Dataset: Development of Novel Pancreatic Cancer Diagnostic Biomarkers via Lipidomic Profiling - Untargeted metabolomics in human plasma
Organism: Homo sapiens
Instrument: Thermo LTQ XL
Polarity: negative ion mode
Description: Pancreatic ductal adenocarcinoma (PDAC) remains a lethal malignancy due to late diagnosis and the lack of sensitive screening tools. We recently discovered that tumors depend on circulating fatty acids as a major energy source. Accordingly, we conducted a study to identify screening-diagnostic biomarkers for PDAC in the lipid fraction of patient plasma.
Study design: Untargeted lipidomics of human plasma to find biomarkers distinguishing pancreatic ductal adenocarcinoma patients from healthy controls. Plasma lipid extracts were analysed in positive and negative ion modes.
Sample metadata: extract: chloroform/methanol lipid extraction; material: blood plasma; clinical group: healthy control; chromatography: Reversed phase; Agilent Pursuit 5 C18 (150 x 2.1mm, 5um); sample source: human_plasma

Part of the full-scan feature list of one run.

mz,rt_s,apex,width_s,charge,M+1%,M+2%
250.1,11,5.2e4,5,-,-,-
91.0,18,9.5e5,6,-,-,-
91.0,28,8.2e5,3,-,-,-
91.0,30,2.6e6,2,-,-,-
250.1,37,6.0e4,22,-,-,-
155.0,46,5.3e4,6,-,-,-
91.0,49,7.1e5,8,-,-,-
187.1,49,5.6e4,8,-,-,-
187.1,55,6.1e4,10,-,-,-
91.0,56,1.7e6,3,-,-,-
250.1,56,7.1e4,4,-,-,-
162.8,62,9.3e5,3,-,-,-
160.8,62,8.8e5,4,-,-,-
197.8,62,7.9e5,3,-,-,-
195.8,62,5.9e5,3,-,-,-
81.0,62,5.3e5,3,-,-,-
199.8,62,3.8e5,2,-,-,-
164.9,62,3.0e5,3,-,-,-
150.9,63,1.1e6,5,-,-,-
152.9,63,1.1e6,5,-,-,-
210.8,63,6.6e5,6,-,-,-
208.8,63,5.5e5,6,-,-,-
154.9,63,3.7e5,4,-,-,-
212.8,63,2.9e5,2,-,-,-
268.8,64,7.5e5,4,-,-,-
270.8,64,5.1e5,4,-,-,-
266.8,64,4.8e5,4,-,-,-
215.0,65,1.3e6,10,-,-,-
217.0,65,4.1e5,10,-,-,-
94.9,65,1.2e6,7,-,-,-
92.9,65,1.0e6,8,-,-,-
160.9,66,4.6e5,7,-,-,-
218.9,66,3.3e5,5,-,-,-
278.8,66,2.6e5,2,-,-,-
91.0,66,1.5e6,16,-,-,-
220.9,67,2.9e5,4,-,-,-
103.0,68,2.1e6,8,-,-,-
105.0,68,6.7e5,9,-,-,-
179.1,68,6.4e5,10,-,-,-
225.1,68,5.7e5,7,-,-,-
